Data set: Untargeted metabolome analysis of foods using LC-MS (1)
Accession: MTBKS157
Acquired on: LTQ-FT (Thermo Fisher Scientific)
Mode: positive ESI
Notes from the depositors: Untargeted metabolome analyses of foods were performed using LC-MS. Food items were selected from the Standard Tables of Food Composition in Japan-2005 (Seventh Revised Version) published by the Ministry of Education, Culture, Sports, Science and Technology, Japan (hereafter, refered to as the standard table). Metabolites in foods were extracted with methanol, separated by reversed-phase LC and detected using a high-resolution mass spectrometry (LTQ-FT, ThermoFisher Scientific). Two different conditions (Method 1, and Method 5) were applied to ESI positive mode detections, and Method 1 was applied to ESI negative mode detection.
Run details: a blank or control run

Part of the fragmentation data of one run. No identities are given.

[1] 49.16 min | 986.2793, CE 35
961.118 / 170; 949.962 / 458; 947.657 / 86; 945.328 / 260; 937.917 / 876; 923.852 / 86; 922.200 / 86; 878.038 / 690; 798.614 / 999; 775.429 / 100; 682.529 / 457; 544.067 / 212

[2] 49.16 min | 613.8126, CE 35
596.246 / 867; 568.294 / 435; 449.701 / 999

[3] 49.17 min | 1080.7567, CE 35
1060.307 / 999; 1051.232 / 97; 1040.238 / 332; 1020.772 / 64; 898.948 / 75; 896.554 / 107

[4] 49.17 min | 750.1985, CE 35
732.107 / 188; 722.993 / 999; 673.899 / 94; 491.389 / 85; 329.971 / 216

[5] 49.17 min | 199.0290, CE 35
181.180 / 189; 163.098 / 92; 157.964 / 999; 153.195 / 44; 139.145 / 48; 135.090 / 89; 129.125 / 80; 128.133 / 51; 124.986 / 36; 121.019 / 40; 111.041 / 126; 107.097 / 34; 96.966 / 101; 96.080 / 109; 92.879 / 35; 82.996 / 93

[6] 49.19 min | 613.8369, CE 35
597.345 / 200; 596.627 / 540; 596.015 / 999; 590.547 / 859; 570.981 / 484; 559.078 / 256; 484.901 / 167; 470.846 / 331; 455.446 / 453; 331.198 / 133; 296.728 / 200; 290.823 / 332; 283.117 / 111; 279.167 / 111

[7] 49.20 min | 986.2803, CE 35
977.698 / 233; 958.765 / 198; 957.801 / 115; 956.349 / 321; 955.269 / 333; 918.898 / 388; 900.135 / 999; 889.227 / 157; 876.572 / 303; 832.700 / 118; 757.233 / 72; 744.603 / 95; 741.953 / 443; 713.083 / 37; 703.702 / 94; 666.869 / 70

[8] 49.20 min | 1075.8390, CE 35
997.214 / 619; 966.936 / 429; 965.963 / 999; 742.473 / 579; 660.411 / 416

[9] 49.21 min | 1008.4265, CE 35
595.727 / 999

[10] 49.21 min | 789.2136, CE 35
771.087 / 725; 750.822 / 256; 653.703 / 999; 627.948 / 684; 577.219 / 374

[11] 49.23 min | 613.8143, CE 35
596.151 / 287; 595.231 / 256; 578.410 / 302; 573.346 / 999; 522.457 / 229; 359.381 / 200

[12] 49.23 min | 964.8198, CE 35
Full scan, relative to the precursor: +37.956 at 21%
956.798 / 90; 953.704 / 462; 905.532 / 629; 863.750 / 96; 815.373 / 999; 776.671 / 125

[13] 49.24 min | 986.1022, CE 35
969.153 / 264; 960.794 / 113; 960.144 / 999; 949.601 / 123; 922.974 / 952; 903.169 / 596; 898.617 / 83; 864.259 / 255; 825.497 / 458; 674.114 / 264

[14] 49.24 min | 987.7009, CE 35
403.956 / 999

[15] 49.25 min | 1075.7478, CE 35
1068.408 / 427; 1028.812 / 113; 949.328 / 237; 885.720 / 999; 791.925 / 619; 308.743 / 128

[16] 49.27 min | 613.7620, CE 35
596.309 / 174; 595.018 / 443; 588.466 / 999; 578.146 / 105; 568.827 / 321; 568.075 / 129; 566.963 / 120; 551.412 / 494; 527.178 / 120; 523.182 / 367; 513.900 / 384; 483.536 / 264; 474.414 / 172; 455.219 / 583; 400.728 / 129; 387.189 / 332; 353.412 / 69

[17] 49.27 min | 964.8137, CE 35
947.135 / 176; 938.248 / 999; 936.687 / 375; 793.539 / 155

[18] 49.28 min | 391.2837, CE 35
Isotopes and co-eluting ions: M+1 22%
375.248 / 76; 364.934 / 73; 364.117 / 246; 351.283 / 356; 349.298 / 95; 342.945 / 402; 334.366 / 186; 333.093 / 37; 329.325 / 116; 306.981 / 184; 304.000 / 85; 289.065 / 171; 280.017 / 851; 279.075 / 961; 261.784 / 349; 261.115 / 64; 257.776 / 77; 251.016 / 118; 219.266 / 121; 217.209 / 68; 211.181 / 37; 190.052 / 40; 183.014 / 60; 182.177 / 125; 167.123 / 556; 162.941 / 57; 155.137 / 131; 149.924 / 423; 148.940 / 999

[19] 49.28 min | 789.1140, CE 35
748.321 / 88; 693.382 / 999; 288.110 / 636

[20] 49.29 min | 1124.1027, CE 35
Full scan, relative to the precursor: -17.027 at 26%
1093.043 / 891; 1002.117 / 999; 777.285 / 464

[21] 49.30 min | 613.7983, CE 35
599.124 / 514; 597.347 / 351; 591.855 / 721; 571.470 / 164; 565.772 / 214; 558.822 / 999; 549.935 / 146; 525.618 / 905; 455.202 / 164; 439.223 / 350; 432.864 / 260; 357.037 / 109; 325.263 / 287; 317.390 / 273

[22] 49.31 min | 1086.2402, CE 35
1068.151 / 411; 995.570 / 847; 523.673 / 999

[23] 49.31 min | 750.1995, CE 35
733.681 / 113; 720.735 / 999; 704.179 / 146; 685.966 / 304; 658.664 / 330; 380.878 / 290; 318.377 / 244

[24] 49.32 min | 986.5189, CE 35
972.385 / 106; 969.617 / 999; 968.667 / 75; 967.540 / 133; 966.372 / 767; 963.514 / 196; 960.472 / 647; 959.033 / 375; 958.371 / 424; 955.920 / 175; 951.796 / 192; 944.424 / 402; 939.820 / 411; 927.892 / 55; 908.968 / 213; 867.716 / 457; 864.790 / 57; 857.230 / 97; 847.800 / 50; 786.693 / 31; 749.042 / 65; 700.245 / 55; 685.518 / 230; 678.546 / 466; 525.576 / 232; 522.483 / 90

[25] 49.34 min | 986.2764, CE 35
969.415 / 160; 965.975 / 999; 867.772 / 339; 711.617 / 91; 709.226 / 260; 670.996 / 83; 580.693 / 77

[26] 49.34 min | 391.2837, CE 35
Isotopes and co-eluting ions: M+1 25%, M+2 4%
377.905 / 111; 374.986 / 150; 374.249 / 91; 357.172 / 115; 280.023 / 999; 278.807 / 295; 269.171 / 46; 235.098 / 116; 167.172 / 77; 151.063 / 157; 149.963 / 640; 148.880 / 175; 141.841 / 61; 120.902 / 153

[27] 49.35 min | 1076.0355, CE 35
1060.704 / 516; 1048.049 / 264; 1043.296 / 999; 1030.874 / 327; 911.691 / 337; 896.452 / 133; 822.219 / 397; 794.432 / 320

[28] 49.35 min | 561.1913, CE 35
553.974 / 230; 543.379 / 639; 525.375 / 550; 521.881 / 999; 497.222 / 312; 485.392 / 158; 457.070 / 841; 434.019 / 256; 431.060 / 352; 348.731 / 156; 184.972 / 381

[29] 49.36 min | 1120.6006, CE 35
1064.527 / 999; 566.114 / 804

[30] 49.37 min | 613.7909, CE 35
600.727 / 371; 598.487 / 857; 596.067 / 506; 595.155 / 151; 586.638 / 327; 585.775 / 424; 583.686 / 588; 577.269 / 999; 556.653 / 137; 555.861 / 418; 555.206 / 296; 551.242 / 180; 543.312 / 591; 497.683 / 625; 457.537 / 255; 220.994 / 424

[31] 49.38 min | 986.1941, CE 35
972.986 / 123; 971.968 / 75; 965.531 / 612; 942.670 / 999; 921.769 / 47; 904.582 / 68; 796.276 / 224; 770.208 / 54; 754.465 / 78

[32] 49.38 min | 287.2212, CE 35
269.167 / 999; 267.879 / 52; 245.939 / 173; 245.039 / 49; 243.165 / 129; 242.077 / 85; 241.095 / 115; 230.943 / 215; 229.097 / 153; 228.141 / 35; 227.023 / 46; 225.014 / 130; 224.073 / 64; 217.275 / 146; 214.149 / 33; 201.929 / 55; 190.953 / 78; 175.116 / 78; 163.087 / 177; 156.957 / 70

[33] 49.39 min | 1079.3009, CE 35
977.450 / 661; 888.317 / 217; 843.635 / 375; 653.735 / 999

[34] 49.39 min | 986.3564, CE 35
977.510 / 92; 969.179 / 999; 967.442 / 77; 940.584 / 80; 894.168 / 343; 830.191 / 125; 763.823 / 36; 711.515 / 103

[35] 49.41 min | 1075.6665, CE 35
1029.567 / 999; 741.661 / 361

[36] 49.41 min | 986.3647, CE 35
969.101 / 367; 963.448 / 36; 957.778 / 896; 956.680 / 64; 945.129 / 139; 917.911 / 193; 898.319 / 43; 882.150 / 999; 867.432 / 605; 861.573 / 233; 730.880 / 135; 684.890 / 54

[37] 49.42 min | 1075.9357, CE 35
1067.221 / 189; 1029.684 / 83; 981.484 / 319; 977.884 / 132; 848.164 / 205; 810.680 / 999; 517.854 / 178

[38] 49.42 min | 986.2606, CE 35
979.191 / 357; 967.627 / 320; 959.141 / 181; 945.969 / 999; 942.429 / 295; 935.696 / 79; 926.783 / 219; 903.952 / 749; 859.577 / 157; 822.130 / 102; 748.670 / 308; 644.526 / 943; 548.966 / 183; 441.202 / 175

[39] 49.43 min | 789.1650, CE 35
784.671 / 378; 771.458 / 697; 769.658 / 247; 766.589 / 504; 755.929 / 999; 745.199 / 787; 735.545 / 769; 724.816 / 717; 708.805 / 579; 692.061 / 397; 675.285 / 247; 619.421 / 668; 609.064 / 293; 542.985 / 250; 370.439 / 451

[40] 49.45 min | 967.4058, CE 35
850.012 / 736; 795.587 / 189; 546.476 / 471; 464.169 / 901; 328.078 / 999
